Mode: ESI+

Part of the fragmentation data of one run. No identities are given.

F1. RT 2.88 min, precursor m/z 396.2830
[84.052, 8]
[85.034, 7]
[86.099, 6]
[96.052, 8]
[99.933, 7]
[124.041, 12]
[125.942, 7]
[142.043, 23]
[142.056, 100]
[143.056, 17]
[151.062, 11]
[184.167, 8]
[203.090, 10]
[215.095, 9]
[234.097, 9]
[310.321, 6]
[334.281, 6]
[396.280, 17]

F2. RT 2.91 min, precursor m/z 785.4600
[70.067, 16]
[84.048, 60]
[91.061, 8]
[102.058, 68]
[115.090, 100]
[136.080, 41]
[140.111, 10]
[185.133, 23]
[226.128, 30]
[246.129, 9]
[358.157, 8]
[459.214, 10]
[481.074, 15]
[482.243, 22]
[496.261, 17]
[557.280, 16]
[595.335, 11]
[697.382, 8]

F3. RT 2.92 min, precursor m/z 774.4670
[70.068, 37]
[84.049, 33]
[86.101, 20]
[101.075, 13]
[102.059, 39]
[115.091, 100]
[124.115, 11]
[136.080, 84]
[198.132, 14]
[226.124, 73]
[231.107, 16]
[247.114, 25]
[249.167, 26]
[260.142, 11]
[389.196, 25]
[570.195, 11]
[620.319, 16]
[621.321, 15]

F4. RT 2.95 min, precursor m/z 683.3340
[135.082, 3]
[159.068, 1]
[276.238, 2]
[347.315, 1]
[401.994, 1]
[458.333, 1]
[506.320, 2]
[508.372, 2]
[508.395, 2]
[520.365, 2]
[521.345, 2]
[523.389, 1]
[552.383, 2]
[570.389, 2]
[593.264, 2]
[609.277, 2]
[615.421, 1]
[683.336, 100]

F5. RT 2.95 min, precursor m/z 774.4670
[70.069, 50]
[84.048, 67]
[86.100, 20]
[102.060, 77]
[115.090, 100]
[136.081, 69]
[169.137, 14]
[198.135, 28]
[226.125, 74]
[231.108, 21]
[243.109, 21]
[247.113, 25]
[249.164, 25]
[310.323, 21]
[389.191, 18]
[490.233, 15]
[620.316, 22]
[709.426, 15]

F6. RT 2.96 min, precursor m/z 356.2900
[67.061, 8]
[74.064, 64]
[82.075, 14]
[83.090, 9]
[84.048, 22]
[93.073, 15]
[95.088, 27]
[95.097, 10]
[97.049, 7]
[97.103, 9]
[102.059, 100]
[109.103, 8]
[120.071, 49]
[135.122, 6]
[150.067, 7]
[159.090, 6]
[165.888, 6]
[292.275, 8]

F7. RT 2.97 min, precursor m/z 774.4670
[70.069, 19]
[84.044, 24]
[84.054, 16]
[102.059, 12]
[115.090, 100]
[116.096, 15]
[136.082, 57]
[169.143, 22]
[198.130, 15]
[203.116, 21]
[226.126, 50]
[241.158, 12]
[249.168, 29]
[261.145, 14]
[289.187, 15]
[389.194, 13]
[493.236, 14]
[602.307, 14]

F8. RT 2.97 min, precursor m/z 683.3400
[70.065, 7]
[112.088, 5]
[121.111, 7]
[167.088, 8]
[207.129, 5]
[224.107, 5]
[298.131, 5]
[330.147, 5]
[397.434, 7]
[508.367, 8]
[508.394, 9]
[518.700, 5]
[537.813, 6]
[545.486, 5]
[598.385, 7]
[608.272, 5]
[639.433, 9]
[683.336, 100]

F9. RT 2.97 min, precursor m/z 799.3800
[70.071, 1]
[84.048, 1]
[102.059, 1]
[140.105, 2]
[140.122, 2]
[168.982, 1]
[184.074, 1]
[185.132, 1]
[368.324, 1]
[407.475, 1]
[580.083, 1]
[618.351, 1]
[624.407, 1]
[681.921, 1]
[740.358, 1]
[799.383, 100]

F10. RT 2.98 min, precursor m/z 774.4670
[70.070, 33]
[84.051, 30]
[86.100, 31]
[102.056, 25]
[115.093, 77]
[135.088, 23]
[136.082, 100]
[169.135, 25]
[184.073, 37]
[185.091, 22]
[198.131, 19]
[226.128, 57]
[227.122, 20]
[249.173, 28]
[293.295, 20]
[326.160, 17]
[389.192, 33]
[515.269, 19]

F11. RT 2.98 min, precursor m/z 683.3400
[73.048, 4]
[97.088, 5]
[145.103, 4]
[247.965, 5]
[271.771, 7]
[309.267, 9]
[310.286, 6]
[317.235, 5]
[341.024, 10]
[351.112, 5]
[426.314, 4]
[508.383, 9]
[523.378, 10]
[527.384, 8]
[570.366, 5]
[573.322, 14]
[579.354, 6]
[683.339, 100]

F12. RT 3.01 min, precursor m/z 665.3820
[145.100, 4]
[185.046, 5]
[191.102, 5]
[201.044, 6]
[203.056, 20]
[389.251, 10]
[441.329, 20]
[442.330, 7]
[443.340, 6]
[460.357, 6]
[485.314, 42]
[486.317, 14]
[487.326, 16]
[604.381, 5]
[621.388, 23]
[622.394, 16]
[623.385, 6]
[665.382, 100]

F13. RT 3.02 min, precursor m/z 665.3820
[95.090, 3]
[131.089, 3]
[201.042, 4]
[203.059, 10]
[389.256, 8]
[390.248, 4]
[441.326, 7]
[442.339, 6]
[443.334, 7]
[443.352, 3]
[485.312, 45]
[486.323, 14]
[487.332, 3]
[488.330, 3]
[603.373, 4]
[621.393, 32]
[622.400, 9]
[665.381, 100]

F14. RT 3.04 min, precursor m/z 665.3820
[131.091, 4]
[145.105, 5]
[201.043, 4]
[203.059, 21]
[389.257, 14]
[390.262, 3]
[441.321, 25]
[443.347, 3]
[480.737, 3]
[485.315, 42]
[486.315, 15]
[487.335, 15]
[488.327, 3]
[603.388, 5]
[604.380, 3]
[621.391, 39]
[622.386, 9]
[665.382, 100]

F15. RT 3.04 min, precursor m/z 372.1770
[74.064, 6]
[102.058, 7]
[106.038, 2]
[106.052, 5]
[120.070, 7]
[131.039, 18]
[148.057, 2]
[159.037, 8]
[161.056, 2]
[169.121, 4]
[174.049, 2]
[176.064, 6]
[187.030, 20]
[202.044, 6]
[204.058, 100]
[205.061, 10]
[260.232, 3]
[372.176, 6]

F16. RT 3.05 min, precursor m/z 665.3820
[105.074, 3]
[116.062, 2]
[201.050, 3]
[203.057, 15]
[386.258, 2]
[389.260, 5]
[441.326, 22]
[442.326, 7]
[485.315, 30]
[486.321, 9]
[487.328, 11]
[488.328, 3]
[603.390, 7]
[604.376, 3]
[621.391, 33]
[622.394, 16]
[647.351, 2]
[665.380, 100]

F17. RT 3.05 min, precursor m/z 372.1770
[74.064, 13]
[84.048, 3]
[102.056, 6]
[104.032, 4]
[120.070, 19]
[131.040, 40]
[132.026, 6]
[159.035, 19]
[169.128, 6]
[176.066, 6]
[187.031, 19]
[204.057, 100]
[205.046, 3]
[205.059, 11]
[246.070, 10]
[270.131, 3]
[327.168, 4]
[372.175, 4]

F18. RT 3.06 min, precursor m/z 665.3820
[201.045, 4]
[203.059, 16]
[389.233, 3]
[389.256, 12]
[441.322, 12]
[442.325, 5]
[443.336, 3]
[459.347, 2]
[485.317, 37]
[486.310, 5]
[486.335, 7]
[487.329, 9]
[603.371, 3]
[621.390, 34]
[622.400, 13]
[623.402, 3]
[647.357, 3]
[665.381, 100]

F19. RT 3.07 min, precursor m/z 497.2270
[93.073, 5]
[100.080, 5]
[117.081, 6]
[125.049, 5]
[130.074, 6]
[137.098, 5]
[145.109, 6]
[176.126, 5]
[191.953, 5]
[221.139, 5]
[238.224, 5]
[249.170, 5]
[327.242, 5]
[338.157, 17]
[388.113, 5]
[391.151, 6]
[404.181, 5]
[497.223, 100]

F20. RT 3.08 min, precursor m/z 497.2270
[130.054, 5]
[151.084, 6]
[155.094, 8]
[167.013, 5]
[173.097, 6]
[174.095, 5]
[180.098, 6]
[199.157, 9]
[209.056, 10]
[238.095, 6]
[248.084, 9]
[278.205, 6]
[290.185, 8]
[309.162, 6]
[330.825, 7]
[352.828, 8]
[369.266, 14]
[497.228, 100]

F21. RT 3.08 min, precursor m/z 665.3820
[91.060, 3]
[105.072, 4]
[143.092, 4]
[201.044, 8]
[203.061, 14]
[272.136, 4]
[389.259, 10]
[441.322, 9]
[443.337, 3]
[485.317, 45]
[486.318, 11]
[487.326, 11]
[603.367, 3]
[621.395, 37]
[622.394, 16]
[624.390, 3]
[647.351, 3]
[665.379, 100]

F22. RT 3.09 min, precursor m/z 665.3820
[201.041, 4]
[203.060, 25]
[389.263, 9]
[390.260, 7]
[396.215, 4]
[441.328, 15]
[443.340, 6]
[485.315, 42]
[486.322, 5]
[487.332, 16]
[488.331, 4]
[503.336, 4]
[603.393, 7]
[609.487, 7]
[621.389, 32]
[622.389, 17]
[623.391, 6]
[665.380, 100]

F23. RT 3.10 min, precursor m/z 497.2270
[107.847, 6]
[124.111, 6]
[142.085, 6]
[155.102, 6]
[196.104, 6]
[211.025, 7]
[213.140, 7]
[246.164, 6]
[286.036, 6]
[290.846, 6]
[366.377, 6]
[417.849, 6]
[421.964, 9]
[425.818, 6]
[427.787, 6]
[466.313, 8]
[487.857, 7]
[497.226, 100]

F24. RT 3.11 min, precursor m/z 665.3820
[137.057, 4]
[189.177, 4]
[201.044, 5]
[203.056, 17]
[240.120, 6]
[389.255, 17]
[441.312, 10]
[442.323, 9]
[468.310, 9]
[485.314, 35]
[486.338, 6]
[487.316, 8]
[545.344, 4]
[603.378, 3]
[621.379, 42]
[622.391, 18]
[623.409, 5]
[665.382, 100]

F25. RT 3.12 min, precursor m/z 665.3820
[115.087, 6]
[117.075, 9]
[162.100, 7]
[203.056, 22]
[255.134, 4]
[389.257, 7]
[441.314, 10]
[444.325, 11]
[485.310, 29]
[487.321, 16]
[501.326, 7]
[503.332, 6]
[603.382, 10]
[621.389, 30]
[621.437, 8]
[622.398, 30]
[623.300, 5]
[665.384, 100]

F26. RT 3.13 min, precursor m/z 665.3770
[93.076, 12]
[110.025, 7]
[144.098, 10]
[157.833, 7]
[203.062, 32]
[441.324, 38]
[442.337, 11]
[444.352, 6]
[485.308, 36]
[486.315, 12]
[487.332, 24]
[488.316, 18]
[542.312, 10]
[604.331, 8]
[621.387, 60]
[622.396, 13]
[623.407, 18]
[665.384, 100]

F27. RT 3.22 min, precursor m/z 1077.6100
[136.080, 34]
[217.086, 12]
[240.276, 100]
[261.097, 20]
[265.263, 15]
[278.123, 19]
[341.321, 19]
[347.147, 12]
[365.328, 14]
[383.334, 21]
[396.338, 17]
[452.360, 19]
[459.170, 13]
[497.384, 23]
[548.396, 16]
[765.447, 12]
[1024.562, 12]
[1043.561, 14]

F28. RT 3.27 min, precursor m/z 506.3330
[95.086, 4]
[102.058, 9]
[137.073, 71]
[138.078, 5]
[248.970, 9]
[303.161, 4]
[308.124, 5]
[309.136, 5]
[349.800, 5]
[364.234, 9]
[364.255, 4]
[390.796, 7]
[392.248, 8]
[406.120, 5]
[406.721, 4]
[408.807, 5]
[425.798, 9]
[506.333, 100]

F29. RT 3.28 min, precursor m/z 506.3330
[134.028, 3]
[137.074, 55]
[138.073, 3]
[152.050, 2]
[249.127, 6]
[290.122, 4]
[308.127, 10]
[310.135, 5]
[315.146, 3]
[363.778, 3]
[364.258, 5]
[374.227, 5]
[392.258, 10]
[393.253, 4]
[394.274, 2]
[406.121, 17]
[407.791, 4]
[506.332, 100]

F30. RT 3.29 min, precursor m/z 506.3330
[137.072, 36]
[152.036, 4]
[183.988, 1]
[194.055, 3]
[246.124, 2]
[248.112, 5]
[267.826, 3]
[273.723, 2]
[290.120, 6]
[308.131, 10]
[364.101, 1]
[364.248, 7]
[392.249, 11]
[407.804, 1]
[408.113, 3]
[425.797, 4]
[450.441, 3]
[506.331, 100]

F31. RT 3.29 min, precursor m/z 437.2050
[69.074, 10]
[95.091, 3]
[98.991, 6]
[144.089, 7]
[157.095, 3]
[196.134, 3]
[209.120, 3]
[228.150, 4]
[268.268, 9]
[276.231, 3]
[298.160, 4]
[299.266, 26]
[303.133, 13]
[351.264, 3]
[365.236, 3]
[366.276, 6]
[396.866, 3]
[437.208, 100]

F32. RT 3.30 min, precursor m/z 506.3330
[136.079, 1]
[137.073, 48]
[138.079, 2]
[147.060, 1]
[153.020, 1]
[194.055, 1]
[207.005, 1]
[290.119, 4]
[308.127, 12]
[308.144, 4]
[309.130, 3]
[349.823, 1]
[351.875, 1]
[364.253, 7]
[369.209, 3]
[392.254, 2]
[406.108, 4]
[506.333, 100]

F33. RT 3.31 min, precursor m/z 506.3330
[95.087, 1]
[124.045, 1]
[137.074, 38]
[152.035, 2]
[179.075, 2]
[194.044, 1]
[248.109, 3]
[266.119, 2]
[290.117, 10]
[308.130, 14]
[309.133, 4]
[320.121, 1]
[364.253, 4]
[365.249, 2]
[392.248, 5]
[425.802, 2]
[496.595, 1]
[506.333, 100]

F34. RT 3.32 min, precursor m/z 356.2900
[56.053, 6]
[74.064, 100]
[74.983, 7]
[77.043, 12]
[79.059, 19]
[81.075, 17]
[83.088, 11]
[84.048, 9]
[91.058, 7]
[93.073, 38]
[95.086, 15]
[97.104, 6]
[102.059, 90]
[103.062, 10]
[107.088, 13]
[109.104, 7]
[120.070, 65]
[121.107, 11]

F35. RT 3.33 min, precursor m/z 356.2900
[67.059, 4]
[74.064, 83]
[77.041, 4]
[79.058, 12]
[81.072, 18]
[83.088, 11]
[84.048, 12]
[91.058, 12]
[93.073, 25]
[95.089, 31]
[97.069, 5]
[102.059, 100]
[107.087, 12]
[109.107, 11]
[120.069, 85]
[121.105, 9]
[122.101, 4]
[135.123, 9]

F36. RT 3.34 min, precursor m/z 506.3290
[120.089, 5]
[137.074, 51]
[138.078, 7]
[138.125, 4]
[152.035, 4]
[248.103, 2]
[266.119, 2]
[290.121, 5]
[291.120, 2]
[308.130, 25]
[364.256, 10]
[392.248, 6]
[407.791, 3]
[408.811, 4]
[425.790, 3]
[427.794, 2]
[446.291, 2]
[506.335, 100]

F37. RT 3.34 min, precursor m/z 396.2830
[91.061, 3]
[102.059, 4]
[119.089, 22]
[120.070, 7]
[124.042, 9]
[134.077, 3]
[142.053, 100]
[143.058, 12]
[183.129, 3]
[196.130, 2]
[212.014, 2]
[296.314, 8]
[300.865, 2]
[334.272, 23]
[334.292, 15]
[335.271, 4]
[378.276, 4]
[396.279, 12]

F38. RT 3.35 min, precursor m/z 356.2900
[67.055, 5]
[74.064, 96]
[75.068, 4]
[77.042, 5]
[79.057, 18]
[81.073, 18]
[83.088, 7]
[84.048, 17]
[91.057, 11]
[93.074, 21]
[95.089, 20]
[97.105, 5]
[102.059, 100]
[107.091, 13]
[109.106, 4]
[120.070, 88]
[121.106, 14]
[135.121, 8]

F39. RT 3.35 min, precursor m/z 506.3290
[119.088, 2]
[124.040, 3]
[137.076, 48]
[138.080, 3]
[147.058, 2]
[167.050, 3]
[214.014, 2]
[248.103, 4]
[263.238, 2]
[266.123, 6]
[289.918, 6]
[308.132, 13]
[310.221, 2]
[364.242, 11]
[390.788, 2]
[392.254, 7]
[393.248, 4]
[506.333, 100]

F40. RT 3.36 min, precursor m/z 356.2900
[67.059, 5]
[74.064, 84]
[75.068, 3]
[79.058, 21]
[81.074, 15]
[83.091, 5]
[84.048, 15]
[91.056, 6]
[93.073, 18]
[95.088, 18]
[102.059, 100]
[103.061, 7]
[107.087, 9]
[120.070, 77]
[121.106, 12]
[135.117, 9]
[149.136, 4]
[292.272, 4]

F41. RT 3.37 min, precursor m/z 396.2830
[83.093, 5]
[96.048, 5]
[103.053, 29]
[119.091, 48]
[124.043, 10]
[142.051, 100]
[147.162, 7]
[167.072, 11]
[210.106, 5]
[262.064, 6]
[295.230, 9]
[334.281, 14]
[334.297, 8]
[335.289, 17]
[349.739, 5]
[350.274, 10]
[378.267, 13]
[396.281, 45]

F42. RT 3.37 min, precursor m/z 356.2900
[67.058, 6]
[69.073, 11]
[74.064, 100]
[79.058, 11]
[81.074, 18]
[83.089, 7]
[84.048, 13]
[91.057, 12]
[93.074, 16]
[94.069, 4]
[95.090, 14]
[102.060, 96]
[103.063, 3]
[105.072, 3]
[107.090, 13]
[120.071, 70]
[121.109, 10]
[135.122, 5]

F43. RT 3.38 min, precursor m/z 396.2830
[91.061, 6]
[96.090, 6]
[106.029, 8]
[117.073, 6]
[119.092, 43]
[120.097, 6]
[124.043, 11]
[142.052, 100]
[152.063, 7]
[156.096, 11]
[164.080, 16]
[193.104, 6]
[256.880, 6]
[298.845, 7]
[334.244, 8]
[336.885, 12]
[378.271, 31]
[396.287, 21]

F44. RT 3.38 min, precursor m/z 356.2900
[69.074, 10]
[74.064, 82]
[75.066, 8]
[77.043, 6]
[79.057, 10]
[81.075, 13]
[83.089, 11]
[84.048, 14]
[91.059, 11]
[93.074, 16]
[95.090, 19]
[102.059, 100]
[105.077, 7]
[107.089, 13]
[120.071, 84]
[121.105, 11]
[135.123, 5]
[163.154, 8]

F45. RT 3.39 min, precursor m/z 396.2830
[79.053, 6]
[117.076, 6]
[119.089, 67]
[124.043, 13]
[125.045, 9]
[142.052, 100]
[142.079, 16]
[143.051, 11]
[157.107, 8]
[159.106, 18]
[167.069, 7]
[197.130, 7]
[224.100, 13]
[257.204, 7]
[263.844, 30]
[281.911, 7]
[308.869, 7]
[315.067, 10]

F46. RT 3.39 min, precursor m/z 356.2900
[67.058, 6]
[74.063, 100]
[79.059, 12]
[79.084, 5]
[81.075, 6]
[83.091, 6]
[84.046, 9]
[84.087, 5]
[91.058, 10]
[93.074, 24]
[95.089, 15]
[97.068, 15]
[97.106, 5]
[102.059, 55]
[103.063, 5]
[111.086, 6]
[120.070, 57]
[121.103, 7]

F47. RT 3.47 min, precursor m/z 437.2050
[149.033, 3]
[169.966, 2]
[210.111, 2]
[216.938, 2]
[228.020, 4]
[266.244, 2]
[268.277, 5]
[276.238, 2]
[279.811, 2]
[303.138, 8]
[304.133, 2]
[305.126, 2]
[313.281, 3]
[366.275, 6]
[376.105, 5]
[386.291, 3]
[414.882, 3]
[437.203, 100]

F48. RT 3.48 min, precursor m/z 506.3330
[137.074, 73]
[137.891, 7]
[138.075, 5]
[146.108, 6]
[194.048, 19]
[248.105, 9]
[290.130, 13]
[308.125, 43]
[364.261, 12]
[365.265, 6]
[407.792, 10]
[425.801, 17]
[426.799, 5]
[427.781, 6]
[443.819, 9]
[472.048, 6]
[488.283, 17]
[506.330, 100]

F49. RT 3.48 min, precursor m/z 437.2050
[92.067, 5]
[95.094, 4]
[119.092, 6]
[124.023, 6]
[135.087, 13]
[139.041, 12]
[152.147, 5]
[192.988, 6]
[223.111, 6]
[244.111, 5]
[290.101, 5]
[303.130, 8]
[305.148, 5]
[316.848, 8]
[339.256, 6]
[366.271, 14]
[378.110, 9]
[437.208, 100]

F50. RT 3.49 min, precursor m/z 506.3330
[101.115, 7]
[111.064, 7]
[137.073, 100]
[138.078, 9]
[152.038, 6]
[194.049, 10]
[224.096, 8]
[266.134, 10]
[275.134, 7]
[290.130, 5]
[308.125, 28]
[309.130, 11]
[392.243, 8]
[398.418, 5]
[450.071, 7]
[467.372, 6]
[490.321, 6]
[506.332, 38]

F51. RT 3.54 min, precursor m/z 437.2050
[164.040, 6]
[178.050, 5]
[180.144, 5]
[189.098, 7]
[194.041, 5]
[199.010, 7]
[211.155, 9]
[238.139, 8]
[259.114, 5]
[260.109, 5]
[268.280, 4]
[280.807, 6]
[296.106, 6]
[303.124, 34]
[304.134, 10]
[314.974, 5]
[370.679, 6]
[437.207, 100]

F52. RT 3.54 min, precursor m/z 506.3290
[137.073, 42]
[152.033, 5]
[185.104, 4]
[190.163, 4]
[194.054, 11]
[198.142, 4]
[290.127, 12]
[309.149, 4]
[326.126, 4]
[364.257, 18]
[377.779, 8]
[395.942, 10]
[407.800, 7]
[426.786, 4]
[427.002, 5]
[447.363, 4]
[484.070, 4]
[506.330, 100]

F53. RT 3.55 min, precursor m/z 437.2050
[105.073, 7]
[107.092, 9]
[109.107, 11]
[129.073, 7]
[137.003, 6]
[162.098, 5]
[167.009, 5]
[171.169, 15]
[185.140, 5]
[193.086, 5]
[223.008, 12]
[224.840, 5]
[227.974, 8]
[303.123, 18]
[401.208, 6]
[419.264, 5]
[421.297, 6]
[437.204, 100]

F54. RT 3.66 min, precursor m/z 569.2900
[102.062, 4]
[130.081, 5]
[136.087, 4]
[185.055, 7]
[220.185, 6]
[230.108, 6]
[245.099, 4]
[280.192, 4]
[298.182, 4]
[299.069, 5]
[389.212, 4]
[407.227, 12]
[417.143, 5]
[428.234, 5]
[477.573, 4]
[549.511, 5]
[552.272, 4]
[569.286, 100]

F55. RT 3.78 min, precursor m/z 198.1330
[71.939, 5]
[72.939, 4]
[78.988, 6]
[97.971, 9]
[99.934, 4]
[114.957, 9]
[120.938, 12]
[121.947, 13]
[122.948, 6]
[127.064, 4]
[128.061, 4]
[138.956, 100]
[139.955, 18]
[140.946, 9]
[140.957, 4]
[154.077, 4]
[156.966, 8]
[158.963, 4]

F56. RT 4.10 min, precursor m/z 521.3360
[137.073, 29]
[138.075, 15]
[191.056, 10]
[198.982, 9]
[209.985, 12]
[248.117, 10]
[308.130, 15]
[310.284, 13]
[324.906, 10]
[407.246, 9]
[441.340, 12]
[459.330, 20]
[459.362, 9]
[477.344, 100]
[478.348, 14]
[492.371, 14]
[502.341, 20]
[504.347, 10]

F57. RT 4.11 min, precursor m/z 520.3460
[104.113, 4]
[131.099, 4]
[137.073, 44]
[137.136, 3]
[192.089, 4]
[194.045, 4]
[249.101, 6]
[266.106, 5]
[290.114, 7]
[308.129, 13]
[378.272, 10]
[406.262, 4]
[407.789, 3]
[425.797, 4]
[459.330, 3]
[477.335, 14]
[478.351, 4]
[520.349, 100]

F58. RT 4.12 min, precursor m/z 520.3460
[137.072, 35]
[138.074, 9]
[152.032, 3]
[248.116, 4]
[250.083, 5]
[270.972, 3]
[290.122, 4]
[308.127, 12]
[378.306, 2]
[390.783, 2]
[406.257, 3]
[406.296, 3]
[407.798, 3]
[426.808, 3]
[459.341, 3]
[475.290, 2]
[477.351, 10]
[520.350, 100]

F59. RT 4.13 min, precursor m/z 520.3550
[125.007, 3]
[137.075, 41]
[146.070, 4]
[152.038, 6]
[172.801, 3]
[229.080, 2]
[248.101, 6]
[249.087, 4]
[268.109, 2]
[290.124, 4]
[302.243, 4]
[308.133, 9]
[378.264, 3]
[425.803, 3]
[446.158, 3]
[459.334, 7]
[485.370, 4]
[520.350, 100]

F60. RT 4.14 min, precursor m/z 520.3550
[137.074, 36]
[138.052, 5]
[202.137, 7]
[220.100, 5]
[224.143, 9]
[234.871, 4]
[266.127, 7]
[290.123, 11]
[308.128, 29]
[347.714, 4]
[378.266, 6]
[405.258, 4]
[406.254, 6]
[476.354, 5]
[477.353, 7]
[478.344, 5]
[485.799, 5]
[520.351, 100]

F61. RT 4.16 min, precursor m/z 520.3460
[59.053, 5]
[98.109, 9]
[120.070, 7]
[137.075, 35]
[138.079, 6]
[147.057, 4]
[194.055, 7]
[249.094, 4]
[288.867, 4]
[290.115, 9]
[308.135, 13]
[341.020, 5]
[406.277, 4]
[465.149, 7]
[478.808, 5]
[480.017, 4]
[503.315, 4]
[520.348, 100]

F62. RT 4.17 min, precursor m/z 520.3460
[69.072, 5]
[119.094, 12]
[137.071, 31]
[138.994, 5]
[261.160, 6]
[266.111, 11]
[276.209, 5]
[290.121, 8]
[290.357, 7]
[308.127, 6]
[378.269, 14]
[406.265, 4]
[459.290, 5]
[459.336, 5]
[460.343, 7]
[477.406, 8]
[502.331, 5]
[520.344, 100]

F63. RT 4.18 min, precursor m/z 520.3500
[118.048, 4]
[120.076, 3]
[137.059, 10]
[137.075, 61]
[137.133, 7]
[138.077, 7]
[194.050, 6]
[196.121, 7]
[221.101, 3]
[285.052, 8]
[290.124, 4]
[308.135, 16]
[311.200, 4]
[366.279, 4]
[378.265, 15]
[406.259, 11]
[477.347, 4]
[520.352, 100]

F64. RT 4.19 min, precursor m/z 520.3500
[87.028, 4]
[120.085, 7]
[136.085, 3]
[137.074, 36]
[137.144, 4]
[138.076, 5]
[145.099, 3]
[147.053, 3]
[218.096, 5]
[308.130, 10]
[309.139, 10]
[360.288, 6]
[406.252, 7]
[406.272, 11]
[426.732, 4]
[477.351, 3]
[483.046, 4]
[520.349, 100]

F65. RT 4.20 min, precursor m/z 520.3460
[95.088, 8]
[102.055, 10]
[136.072, 20]
[137.074, 75]
[266.117, 10]
[290.118, 12]
[308.132, 11]
[322.137, 6]
[353.245, 7]
[361.210, 6]
[378.276, 7]
[406.260, 20]
[424.296, 10]
[425.792, 9]
[427.813, 7]
[460.370, 8]
[478.364, 7]
[520.347, 100]

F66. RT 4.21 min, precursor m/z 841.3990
[84.047, 1]
[102.062, 1]
[117.056, 1]
[136.076, 1]
[182.101, 1]
[218.096, 1]
[230.084, 1]
[264.154, 1]
[265.988, 1]
[297.165, 1]
[368.155, 1]
[456.496, 1]
[498.222, 1]
[647.367, 1]
[709.317, 1]
[720.446, 1]
[826.436, 1]
[841.396, 100]

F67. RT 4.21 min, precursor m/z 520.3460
[86.102, 10]
[125.026, 5]
[133.104, 6]
[137.074, 100]
[138.080, 5]
[147.131, 5]
[173.137, 7]
[184.029, 9]
[194.042, 5]
[275.189, 6]
[290.128, 5]
[308.133, 14]
[390.319, 6]
[406.254, 10]
[406.259, 13]
[406.279, 16]
[486.379, 5]
[502.320, 5]

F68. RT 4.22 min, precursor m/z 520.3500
[68.055, 4]
[105.030, 16]
[136.073, 26]
[137.074, 76]
[147.043, 5]
[167.088, 5]
[174.135, 4]
[210.148, 5]
[290.122, 10]
[308.127, 23]
[308.157, 4]
[310.270, 5]
[322.142, 6]
[347.790, 5]
[376.096, 5]
[484.316, 7]
[485.384, 4]
[520.349, 100]

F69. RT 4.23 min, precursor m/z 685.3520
[95.055, 2]
[107.054, 16]
[131.049, 2]
[133.067, 7]
[135.085, 100]
[136.090, 5]
[145.075, 3]
[145.103, 4]
[161.095, 2]
[173.101, 18]
[174.108, 4]
[191.122, 2]
[209.124, 11]
[234.128, 2]
[325.181, 4]
[341.187, 3]
[457.251, 4]
[458.248, 3]

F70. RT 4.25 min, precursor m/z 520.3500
[137.073, 42]
[138.075, 1]
[246.132, 2]
[248.107, 2]
[266.122, 4]
[290.121, 4]
[308.128, 10]
[308.153, 2]
[309.136, 2]
[378.270, 4]
[378.946, 1]
[406.268, 5]
[407.267, 2]
[423.303, 1]
[478.358, 1]
[502.339, 1]
[503.332, 1]
[520.349, 100]

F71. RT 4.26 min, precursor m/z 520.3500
[91.052, 2]
[124.041, 1]
[137.074, 34]
[138.076, 3]
[147.058, 1]
[152.037, 1]
[194.047, 1]
[218.094, 1]
[248.110, 2]
[249.108, 2]
[266.118, 2]
[290.125, 2]
[308.132, 11]
[309.133, 2]
[378.273, 3]
[406.268, 2]
[502.339, 1]
[520.350, 100]

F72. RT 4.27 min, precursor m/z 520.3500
[137.074, 26]
[138.077, 1]
[194.048, 1]
[248.107, 2]
[249.097, 1]
[266.118, 2]
[267.117, 1]
[276.235, 1]
[290.118, 4]
[308.131, 13]
[309.131, 2]
[378.267, 4]
[379.278, 1]
[406.264, 5]
[407.271, 1]
[423.292, 1]
[485.326, 1]
[520.347, 100]

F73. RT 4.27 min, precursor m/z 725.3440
[91.057, 3]
[184.106, 5]
[210.146, 2]
[249.166, 2]
[261.034, 2]
[265.160, 2]
[276.159, 2]
[445.230, 5]
[454.018, 3]
[484.513, 2]
[489.253, 2]
[509.141, 8]
[527.362, 3]
[590.172, 3]
[619.941, 2]
[635.261, 2]
[704.524, 2]
[725.350, 100]

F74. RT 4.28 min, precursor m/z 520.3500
[137.073, 43]
[138.076, 2]
[147.062, 1]
[152.038, 1]
[194.049, 2]
[248.107, 2]
[266.117, 2]
[290.120, 5]
[291.120, 1]
[308.131, 14]
[309.134, 2]
[378.274, 4]
[379.269, 1]
[406.268, 4]
[407.269, 1]
[484.316, 1]
[502.332, 1]
[520.349, 100]
